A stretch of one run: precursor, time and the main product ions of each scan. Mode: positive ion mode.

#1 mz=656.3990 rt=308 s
m/z	Abundance
89.0564	54
117.0907	43
121.0466	35
133.0846	87
165.0889	39
171.0998	31
209.1159	26
215.1241	34
221.1134	30
227.1265	44
269.1441	40
291.2037	27
297.1694	32
335.2228	28
379.2021	31
415.2336	61
453.2297	30
467.2731	26
471.2517	46
530.3419	34
623.3444	100
639.3588	49
640.3686	54
647.3053	27
653.3481	86
653.8385	26
654.3210	40
654.3621	94

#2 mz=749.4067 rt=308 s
m/z	Abundance
89.0573	2
99.0799	2
127.0405	2
147.0699	2
199.1300	2
215.1245	6
243.1217	2
279.1392	2
295.2260	2
312.1693	2
335.2245	3
399.1657	2
415.2197	2
429.7205	2
473.2308	2
531.3007	2
579.3093	2
710.4066	2
728.4193	3
730.4234	2
740.3529	2
745.4469	6
745.9552	3
746.4440	4
746.8803	2
747.4069	7
747.4572	12
749.4084	100

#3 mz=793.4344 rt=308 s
m/z	Abundance
85.0675	2
105.0700	2
133.0832	3
153.0872	2
191.1149	2
199.1341	2
201.1326	2
209.1117	3
215.1253	5
227.0654	2
263.0816	2
271.1494	2
351.2150	2
408.2240	2
420.1402	2
447.2521	2
461.2538	2
478.2992	2
754.4325	2
757.4316	2
780.5029	2
789.4241	3
789.4838	8
790.4410	6
791.3694	2
791.4427	5
791.4981	2
793.4360	100

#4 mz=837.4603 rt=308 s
m/z	Abundance
89.0518	1
133.0896	2
209.0479	2
211.0943	2
217.0866	2
269.1380	2
280.1570	2
335.2134	2
337.1802	2
414.2460	2
420.2757	2
474.2377	2
507.2536	2
509.3224	3
521.2300	3
525.3129	2
532.2832	1
614.3552	3
800.4605	2
833.4641	3
833.5076	4
833.5544	2
833.9650	2
834.4789	5
834.5320	2
835.4568	6
835.5137	4
837.4603	100

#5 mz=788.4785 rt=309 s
m/z	Abundance
89.0559	16
121.0681	13
133.0869	18
208.1220	13
215.1309	14
221.1446	14
225.1254	14
227.1276	21
251.1347	14
320.1926	11
357.2076	15
399.2427	21
417.2229	12
449.2383	13
515.2756	12
528.8121	11
736.4238	14
749.3828	11
771.4507	19
771.4842	13
784.4374	14
785.4113	22
785.4783	24
785.9500	12
786.4260	21
786.4717	20
786.9177	14
788.4731	100

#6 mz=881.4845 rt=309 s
m/z	Abundance
89.0588	2
105.0689	3
123.0413	3
123.0786	2
133.0869	4
145.0880	2
184.0782	3
199.1243	3
241.1188	2
243.1158	3
275.1501	2
331.1666	3
339.2525	2
397.2312	2
481.2881	2
551.2933	3
567.3022	2
581.6584	3
655.3493	2
663.8503	2
860.5410	2
863.3525	2
877.5194	10
878.3948	2
878.4633	3
878.5333	3
879.5264	7
881.4874	100

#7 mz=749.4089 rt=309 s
m/z	Abundance
153.1246	3
155.0662	3
187.1375	4
199.1351	3
211.1359	3
215.1285	3
232.1264	5
239.1604	3
265.1429	3
335.2327	3
393.2311	4
433.2372	3
435.2240	3
436.2753	4
503.2649	4
505.3216	3
573.3094	3
731.4382	3
745.4196	4
746.4407	10
746.4887	3
746.5325	3
746.9120	4
746.9627	4
747.4478	15
747.5071	5
747.8837	6
749.4084	100

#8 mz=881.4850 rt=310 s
m/z	Abundance
134.1036	2
181.0588	2
184.0751	7
199.1000	3
215.1242	3
271.1509	2
321.1465	2
336.2336	2
348.1710	2
405.1349	2
415.2442	2
419.2063	2
438.1640	2
445.2851	3
465.2331	2
476.2538	2
488.2926	2
528.3364	2
567.2963	4
693.3918	3
751.3642	2
801.3115	2
853.4697	2
877.5298	8
878.5190	8
879.4021	2
879.4837	8
881.4898	100

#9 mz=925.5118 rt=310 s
m/z	Abundance
89.0582	4
105.0691	3
121.0632	7
127.0738	3
165.0959	5
209.1551	5
257.1881	4
265.1631	3
277.2199	3
339.2686	4
403.6829	3
407.2431	4
419.2700	4
436.2298	3
461.2371	5
481.2772	3
491.2798	4
610.7111	4
611.2554	3
670.3589	4
677.9755	4
749.4139	3
921.4888	3
921.5518	18
922.0103	13
922.5378	10
923.5101	8
925.5134	100

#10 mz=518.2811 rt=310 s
m/z	Abundance
89.0609	9
105.0703	17
105.0989	7
109.0993	9
121.0615	13
125.0947	10
133.0876	38
161.1182	8
177.1111	14
193.1183	8
201.1116	13
209.1205	7
249.1424	10
264.2057	9
323.2245	10
323.2536	8
359.2178	9
407.2397	9
417.2597	10
448.2771	8
463.2611	7
502.3730	10
515.2638	25
515.3321	16
515.7908	21
516.2750	8
516.3014	12
518.2789	100

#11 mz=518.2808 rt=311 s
m/z	Abundance
89.0657	9
103.0550	7
105.0718	8
121.0620	7
131.0843	11
133.0834	14
133.0964	14
135.1150	9
146.1150	8
151.1096	8
163.1105	13
177.1167	12
193.1170	9
207.0471	7
213.1749	7
263.2339	7
302.6949	7
333.2075	9
343.1298	8
359.1875	7
387.2163	7
471.2682	8
487.3427	7
503.3650	7
515.2843	28
515.7549	7
516.2833	23
518.2766	100

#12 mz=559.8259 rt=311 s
m/z	Abundance
81.0719	19
89.0598	16
105.0684	52
106.0639	12
121.0634	14
133.0921	19
173.1292	14
175.1075	15
199.1288	30
207.0975	14
211.1374	16
214.1761	12
241.0741	12
254.1434	26
345.2030	19
375.2046	16
445.2548	14
447.2767	18
504.3085	13
523.3207	13
524.3275	12
525.3115	12
539.3692	21
551.3193	17
556.3410	15
557.3176	46
557.3596	100
558.3005	21

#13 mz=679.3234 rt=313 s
m/z	Abundance
107.0836	16
177.1202	12
189.0381	12
199.1275	12
215.0591	14
215.1264	35
219.1367	14
233.0658	18
233.1136	15
235.1472	15
245.2276	19
259.1377	20
329.1715	12
335.2193	22
344.2130	15
379.2133	12
384.1715	13
437.2112	15
590.3386	12
595.2964	24
641.3486	15
663.4352	17
676.3757	54
676.8752	22
676.9015	23
677.3993	74
677.4507	19
679.3308	100

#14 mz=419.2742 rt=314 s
m/z	Abundance
84.0996	4
113.0590	4
141.0578	6
145.0990	4
161.1006	4
163.0771	4
169.0843	4
177.1537	4
196.1308	4
218.1416	4
221.1509	7
231.1739	4
232.1171	4
251.1045	5
251.1446	4
260.0232	4
295.2125	4
321.1693	4
332.1580	4
340.1358	6
361.2496	4
372.7314	4
388.1788	4
391.1469	7
397.2498	4
417.1902	4
417.2660	32
419.2759	100

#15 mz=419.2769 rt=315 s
m/z	Abundance
109.1026	4
127.1097	4
134.0676	3
153.0908	3
173.0956	4
175.1122	3
181.0866	4
187.1423	3
188.1071	3
192.1044	3
211.1279	3
236.0413	3
274.1566	3
292.2351	4
299.2238	3
305.1733	3
307.1660	3
325.2408	3
336.1798	3
358.0793	3
361.6800	3
374.6831	3
391.1565	4
401.2283	3
403.2686	3
417.2114	3
417.2613	11
419.2739	100

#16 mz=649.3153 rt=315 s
m/z	Abundance
89.0607	17
119.0845	8
133.0852	8
147.1163	9
169.1271	11
193.1236	7
227.1311	8
245.1361	7
261.2193	7
319.1853	9
323.2516	7
375.1796	7
427.2290	7
435.2367	8
462.2012	7
579.3748	7
587.3981	7
598.3753	8
611.2893	7
630.3292	8
645.8483	9
646.3411	14
646.4156	21
647.2609	9
647.3317	22
647.3795	23
647.4261	17
649.3237	100

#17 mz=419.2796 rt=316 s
m/z	Abundance
97.8572	3
135.0126	3
146.9926	3
152.1170	4
159.0872	3
175.1144	3
186.0687	8
187.0425	4
189.1802	3
201.1478	6
203.0853	3
216.1394	4
239.1546	4
247.1331	3
267.0534	4
299.1679	4
304.2203	4
306.1820	4
308.1665	4
345.1986	4
359.2068	3
363.2140	3
365.2531	4
401.2735	4
417.1930	3
417.2260	8
417.2628	21
419.2752	100

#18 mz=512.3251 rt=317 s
m/z	Abundance
93.0683	32
125.0974	46
133.0991	32
155.1071	57
175.1028	28
223.1339	33
259.0956	35
291.1612	25
293.2035	34
303.2070	24
322.2635	29
353.2436	36
355.1978	30
369.2092	43
377.1461	29
407.2655	24
419.2223	24
429.9013	26
455.3485	26
473.3598	45
477.3856	28
491.3257	39
492.2737	33
509.3209	100
509.7911	31
509.9567	24
510.2975	38
510.3318	30

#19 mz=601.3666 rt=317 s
m/z	Abundance
119.0823	10
125.0970	18
133.0846	13
175.1049	11
199.1302	18
201.1611	13
203.1862	14
213.1688	15
223.1438	10
227.1300	25
253.1413	17
257.1468	13
298.2002	10
303.1045	10
341.2349	10
367.2480	13
377.2275	17
378.2331	11
413.2285	11
415.2345	30
485.2833	11
501.2771	11
537.3433	13
563.3874	13
583.3380	12
598.3282	27
598.8233	12
599.3734	100

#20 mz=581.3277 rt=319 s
m/z	Abundance
101.0602	7
114.0651	5
133.0854	7
175.1095	6
189.1163	9
195.0950	7
201.1100	6
207.0995	6
245.1356	7
277.1571	6
360.6992	6
363.2109	13
377.2326	6
393.2226	8
410.2261	6
415.2574	9
419.2213	6
453.2495	6
477.2725	6
480.2316	7
545.3193	7
545.3981	9
565.3306	11
578.3404	22
578.3724	16
579.3079	17
579.3540	55
581.3280	100

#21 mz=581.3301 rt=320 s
m/z	Abundance
79.0526	5
80.9489	5
123.0424	5
125.0936	6
131.0727	6
133.0836	10
177.1171	8
184.0770	5
193.1232	5
195.1130	5
207.1931	6
265.1385	5
277.1804	7
294.1709	6
325.2982	5
337.2350	5
371.2306	8
393.2261	10
421.2451	6
451.2622	5
455.2775	5
483.2540	5
521.3130	6
525.3819	5
578.3339	23
579.3500	34
579.8295	6
581.3345	100

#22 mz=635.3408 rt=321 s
m/z	Abundance
89.0575	14
133.0849	13
135.0819	12
141.0877	9
149.0953	11
163.1143	9
187.1004	9
189.1120	10
205.1218	10
249.1152	9
251.1273	10
281.2016	14
291.1652	10
293.2177	9
307.2160	9
325.2726	11
349.2324	13
391.1987	12
399.2357	11
409.2689	12
423.2973	9
447.2208	10
617.3965	9
632.3882	27
632.8379	10
633.3627	40
633.4099	27
635.3444	100

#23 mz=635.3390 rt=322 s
m/z	Abundance
84.0878	6
133.0845	8
163.0376	7
163.1162	9
175.1103	6
177.1107	8
187.1295	7
261.0929	6
261.2468	6
267.1454	6
287.1559	6
305.1663	9
307.1857	7
333.1664	6
337.2357	6
338.6920	7
391.2038	7
401.2358	11
409.2184	6
451.2450	9
475.2404	14
476.2372	7
615.3944	8
631.8407	6
632.3550	28
632.8657	10
633.3622	52
635.3427	100

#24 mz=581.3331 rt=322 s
m/z	Abundance
89.0609	5
125.0966	6
133.0836	6
143.1166	5
147.0680	5
165.1206	9
198.1270	6
227.0918	8
290.7025	5
293.2096	5
299.2587	8
324.2263	6
325.2762	7
337.1958	7
363.1962	5
377.2683	7
411.2180	6
422.2610	7
478.7856	6
484.2660	5
493.2793	7
505.2879	5
565.3527	7
567.3422	9
578.3325	8
578.3976	8
579.3486	28
581.3298	100

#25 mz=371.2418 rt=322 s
m/z	Abundance
83.0847	14
97.1006	21
98.1057	10
99.0826	18
120.0875	12
120.9734	7
153.0727	8
179.1431	15
183.1124	8
189.1150	8
202.1755	11
211.0581	8
213.1123	8
232.1282	8
251.1505	9
268.2697	7
285.9506	7
304.1602	7
328.3249	8
333.2869	8
339.1512	8
340.6825	9
343.2069	8
353.2912	8
369.1384	8
369.2464	9
369.3254	11
371.2451	100

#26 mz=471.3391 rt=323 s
m/z	Abundance
81.0718	36
85.0632	51
95.0845	45
119.0831	71
128.0602	39
135.0822	35
143.1039	36
147.1173	40
155.1082	44
167.0672	51
257.1563	38
278.1819	37
279.2221	45
280.2327	35
315.2136	38
323.1749	39
341.2500	36
369.1393	75
380.3424	35
387.1700	35
416.3036	37
436.3253	37
451.3183	65
453.3467	58
454.3579	47
460.7860	45
469.2521	53
469.3076	100

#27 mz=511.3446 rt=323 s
m/z	Abundance
123.1121	7
135.0771	10
139.0745	8
153.0987	10
155.1057	9
157.1040	8
159.1177	8
160.1193	7
165.1261	19
177.1660	8
209.1547	11
215.1249	9
249.1899	8
310.1380	8
325.2589	9
392.2444	9
411.2164	11
455.3246	8
457.3575	9
473.3544	10
477.2989	8
481.2625	7
491.3172	7
508.2964	9
508.3593	8
508.7737	7
509.2991	20
511.3394	100

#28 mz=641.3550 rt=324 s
m/z	Abundance
95.0873	15
125.0962	68
126.0979	15
133.0851	13
135.1195	15
137.0933	18
153.0870	22
169.1290	19
185.1155	13
189.1142	17
207.0646	13
227.1284	100
228.1303	13
252.1216	13
325.2663	13
337.2739	28
397.2213	55
415.2263	26
453.2526	53
454.2524	18
602.3701	14
623.3385	28
623.4402	14
624.3655	13
625.3472	15
639.2994	21
639.3743	31
639.4308	12

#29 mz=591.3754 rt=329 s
m/z	Abundance
133.0835	12
138.0886	16
149.0984	12
154.0883	13
171.1122	16
177.1083	20
215.1281	19
227.1307	12
227.2009	12
275.1218	22
349.1960	15
349.6504	12
400.2332	15
401.2274	50
403.2366	17
415.2411	15
417.2403	15
428.3329	15
517.3363	15
570.3395	13
572.3959	12
575.3453	14
588.3340	33
588.3774	33
588.8418	44
589.2734	12
589.3498	100
589.8289	21

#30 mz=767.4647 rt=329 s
m/z	Abundance
125.0981	13
133.0843	10
179.1043	11
211.0977	12
215.1295	19
227.1314	17
233.1417	12
281.1407	9
481.2085	9
493.3116	13
511.2786	12
563.3337	12
565.3229	9
580.3694	10
593.3296	13
630.0385	10
657.3788	10
718.3507	11
747.4075	9
763.4332	24
763.9421	11
764.4470	28
764.8969	15
764.9781	18
765.1177	10
765.3827	29
765.4482	85
767.4532	100

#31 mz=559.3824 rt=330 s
m/z	Abundance
99.0817	7
105.0680	12
107.0849	8
133.1029	13
135.0773	10
147.1174	7
153.0889	7
177.1204	11
235.1243	7
241.1395	7
249.1522	7
251.1325	9
277.1819	6
279.1211	7
333.2399	8
389.2361	7
421.2669	7
445.2587	9
463.2690	9
489.2907	7
524.3624	9
539.3193	8
556.2961	10
556.3566	12
556.7996	9
557.3065	23
557.3578	50
559.3812	100

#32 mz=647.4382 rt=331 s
m/z	Abundance
146.0932	11
147.1187	15
151.1125	9
177.1147	12
187.1282	9
189.1598	12
199.1317	12
201.0815	10
203.1435	12
250.1548	10
259.1655	26
305.2467	14
309.2121	9
335.2272	13
359.2725	11
374.1983	9
443.2769	11
454.2563	11
491.3197	10
559.2899	10
591.3284	10
629.3719	10
639.3870	10
644.3618	26
644.4258	13
645.3734	44
645.4182	60
647.4305	100

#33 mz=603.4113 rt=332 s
m/z	Abundance
89.0613	10
109.1018	10
121.1028	12
133.1020	13
143.1038	12
145.1060	9
149.0964	12
164.0402	10
171.1374	10
187.1455	10
189.1126	12
193.1534	10
213.0753	10
225.1606	9
227.1261	14
279.1927	13
333.2142	13
337.1328	10
397.2235	11
415.2338	20
534.3033	10
585.3260	12
600.3270	18
600.3793	14
601.0762	9
601.3303	57
601.3856	100
601.8528	12

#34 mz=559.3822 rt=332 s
m/z	Abundance
145.0865	8
151.1141	9
161.1288	8
171.0999	9
181.0842	7
189.1087	10
199.1342	9
227.1282	10
245.1341	11
275.1682	8
318.1761	10
319.1833	11
333.2096	8
345.1896	15
355.2270	9
387.2355	9
397.2142	7
421.2460	12
481.7664	8
521.3531	14
540.3664	8
543.6519	8
556.2880	10
556.7985	19
557.3129	26
557.3621	45
557.8417	8
559.3831	100

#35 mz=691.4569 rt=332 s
m/z	Abundance
133.0910	11
163.1085	9
167.1025	10
175.1529	10
184.0713	10
209.1581	12
224.1384	9
227.1362	8
239.1274	9
307.1493	9
321.2408	8
343.2807	9
377.1623	9
387.2033	8
438.7896	10
513.3011	8
672.4182	11
673.4235	12
675.4266	11
687.3719	8
688.3630	26
688.4128	18
688.4526	16
688.9431	8
689.3339	12
689.4354	34
689.8894	9
691.4553	100

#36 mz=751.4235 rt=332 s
m/z	Abundance
95.0872	10
123.0766	9
131.0488	8
139.0701	8
183.1003	11
201.1106	10
214.1049	8
215.1200	20
225.1711	8
227.1463	11
283.1287	9
313.1021	10
332.2453	12
363.1703	11
372.1698	9
475.2603	11
533.2978	9
578.3441	10
591.3358	10
643.3450	9
719.9204	10
735.4604	9
747.4653	11
747.9233	12
748.4468	10
749.1041	10
749.4082	44
751.4224	100

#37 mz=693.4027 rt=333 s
m/z	Abundance
131.0667	11
139.1092	19
143.0893	13
143.1058	11
166.0725	13
177.1230	20
184.0710	13
215.1315	37
227.1277	13
227.1988	13
251.1726	13
263.0961	16
269.1198	14
273.1479	12
289.1579	13
293.2159	18
349.2015	15
467.2688	15
672.4196	11
685.3728	11
689.4498	16
689.9023	18
690.4004	37
690.4456	26
690.8945	22
690.9274	17
691.3661	22
691.4594	100

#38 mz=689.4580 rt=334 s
m/z	Abundance
126.1020	16
133.0895	13
157.0965	13
175.0645	14
184.0739	23
215.1328	15
221.1355	13
273.1815	15
281.1014	14
293.2122	15
301.1794	22
345.2081	14
371.2402	25
388.2148	16
389.2346	14
393.2379	17
455.3096	14
485.2752	22
538.2775	14
652.3702	15
653.3663	14
668.4047	16
672.4205	17
679.8899	18
686.4175	52
686.9067	15
687.3578	37
687.4423	100

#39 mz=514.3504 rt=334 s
m/z	Abundance
79.0522	20
93.0690	26
111.0768	31
115.0802	22
121.1029	30
124.0818	21
133.1079	29
155.1151	22
159.1113	24
167.0773	22
183.1364	29
197.1387	24
233.1065	23
257.1710	22
269.0963	20
295.0186	22
310.1701	29
333.1989	24
389.2807	20
412.7021	22
421.2110	24
429.2953	26
458.3705	23
493.4214	20
511.3327	94
511.7824	20
512.3013	48
514.3495	100

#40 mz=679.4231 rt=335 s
m/z	Abundance
89.0610	4
101.0592	4
121.0654	4
125.0946	4
184.0732	9
188.0965	4
189.1089	4
215.1144	4
215.1335	4
227.1318	6
319.2273	4
367.2112	4
382.2726	4
386.2251	4
437.2385	6
491.3155	10
493.2783	5
515.3401	6
645.3594	5
658.3998	5
658.4346	4
659.4111	4
663.3894	4
663.4500	5
676.4063	20
677.3818	49
677.4431	12
679.4196	100

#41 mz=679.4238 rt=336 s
m/z	Abundance
89.0573	5
125.0958	5
143.1078	7
151.1002	5
175.1425	5
177.1231	4
213.1051	4
215.1319	6
227.1993	4
239.1513	5
385.2216	4
439.2761	4
459.2160	5
491.3083	9
547.3607	4
659.4061	4
660.3791	3
661.4331	8
662.3915	7
676.3748	17
676.4238	8
676.4963	4
676.8910	7
677.3642	47
677.4765	5
677.8776	5
677.9181	5
679.4163	100

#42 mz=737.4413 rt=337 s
m/z	Abundance
109.0610	15
147.1173	12
199.1303	22
224.0795	10
227.1282	15
227.1981	14
235.1324	10
250.1477	11
303.1973	14
307.1447	10
331.1897	15
337.2386	11
379.2177	10
413.2549	12
422.2180	10
640.4174	10
706.5195	11
712.4590	13
717.3218	10
729.4346	11
733.3826	11
733.4394	28
733.4769	21
734.4341	40
735.4173	33
735.4761	56
735.9274	13
737.4471	100

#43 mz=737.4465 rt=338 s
m/z	Abundance
133.0858	16
153.1263	14
175.0954	13
177.1115	18
184.0740	13
215.1263	11
219.1749	11
227.1972	10
305.0904	10
351.2121	11
399.2422	11
467.2192	11
549.3515	13
550.2917	11
556.3568	13
578.3340	11
719.4020	17
720.4150	19
721.4555	13
733.4751	25
734.3915	11
734.4243	19
734.8914	11
734.9282	13
735.4274	42
735.4789	39
735.9128	11
737.4437	100

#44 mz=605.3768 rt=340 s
m/z	Abundance
79.0556	9
123.0791	9
147.1146	20
161.1334	9
179.0570	9
189.1104	11
191.1029	10
195.0923	8
215.1229	13
263.0555	8
295.2278	11
305.2118	10
307.2538	18
309.1842	8
332.2097	10
364.2107	10
367.2897	12
387.1978	9
446.3018	10
487.2992	9
554.8616	10
559.3218	10
573.3058	9
602.3604	67
602.4089	12
603.3851	62
603.8580	22
605.3732	100

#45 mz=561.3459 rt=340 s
m/z	Abundance
81.0689	6
89.0594	12
107.0870	4
133.0851	6
147.1097	6
165.0950	4
168.1212	5
175.1198	5
191.1487	6
227.1199	7
243.1196	5
265.1376	5
269.0637	4
275.1271	4
277.1819	5
343.2224	6
345.2040	6
345.2426	7
398.2284	5
401.2375	6
527.3678	5
540.3397	6
541.3486	9
558.3384	12
558.8031	4
559.3273	36
559.3736	24
561.3408	100

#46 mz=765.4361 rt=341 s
m/z	Abundance
123.0822	8
133.0868	18
177.1130	8
193.1170	7
215.1270	32
227.1296	11
228.1406	7
229.1464	7
239.1644	8
275.2012	7
305.7279	9
307.2626	9
363.1819	7
369.2269	9
391.2513	12
421.2870	8
437.2111	9
525.3163	7
578.3392	10
704.4359	7
751.9207	8
761.4646	21
762.3947	10
762.4546	19
762.9631	16
763.3747	21
763.4329	31
765.4309	100

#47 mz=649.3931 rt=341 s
m/z	Abundance
89.0601	13
111.0797	12
123.1203	13
135.1219	11
139.1166	9
177.1096	15
183.1134	9
193.1219	16
194.1186	9
209.1324	12
215.0626	9
245.1535	10
251.0867	11
276.1329	11
307.2563	24
319.1924	10
377.2281	13
502.8248	9
519.2983	12
629.8887	13
637.3432	12
645.8541	9
646.3787	43
646.8894	33
647.3755	80
647.4198	47
647.8805	13
649.3920	100

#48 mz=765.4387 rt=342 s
m/z	Abundance
133.0849	6
135.0809	10
171.1057	5
177.1093	5
187.1347	6
227.1963	5
305.1598	6
339.2647	5
349.2582	7
351.2157	7
367.2118	6
386.2835	6
425.2639	5
433.2916	5
581.2652	7
599.3564	6
715.4081	5
757.4597	7
757.9529	6
761.3945	7
761.4786	5
761.9234	10
762.4302	9
762.4956	6
762.9548	7
763.4163	25
763.4872	17
765.4437	100

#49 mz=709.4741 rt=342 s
m/z	Abundance
89.0587	3
119.0877	3
133.0854	7
161.1341	3
171.1067	3
184.0728	3
227.1334	4
258.1600	3
275.2026	3
289.1392	3
293.1364	3
351.1313	3
415.2115	3
515.3498	3
587.4114	8
668.4383	3
673.4337	3
678.5630	3
690.4313	3
698.4028	3
705.4484	5
705.9157	5
706.4033	5
707.3636	34
707.4291	9
707.4814	6
707.9000	7
709.4705	100

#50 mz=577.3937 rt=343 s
m/z	Abundance
89.0582	12
123.1197	3
125.0941	4
155.1448	4
167.0724	3
175.0926	3
177.1129	7
185.1325	3
187.1411	3
236.1702	3
239.1490	5
242.1170	3
275.1284	6
279.1539	3
307.2613	6
321.2443	6
402.2629	4
419.2442	3
543.3529	3
561.3195	3
561.3835	5
574.3653	4
574.8201	3
575.2905	10
575.3155	10
575.3551	11
575.4203	4
577.3914	100

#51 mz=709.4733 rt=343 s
m/z	Abundance
89.0597	6
107.0840	3
109.0992	3
133.0877	8
178.1150	3
184.0715	6
187.1309	3
227.1276	3
227.2034	3
233.1219	3
307.2622	4
308.2657	3
351.2454	3
360.7109	3
393.2103	3
425.2597	4
469.3145	3
481.2566	4
519.2736	3
519.3216	4
587.4224	7
706.3958	3
706.4353	4
707.3631	30
707.4292	15
707.7375	3
707.9449	3
709.4701	100
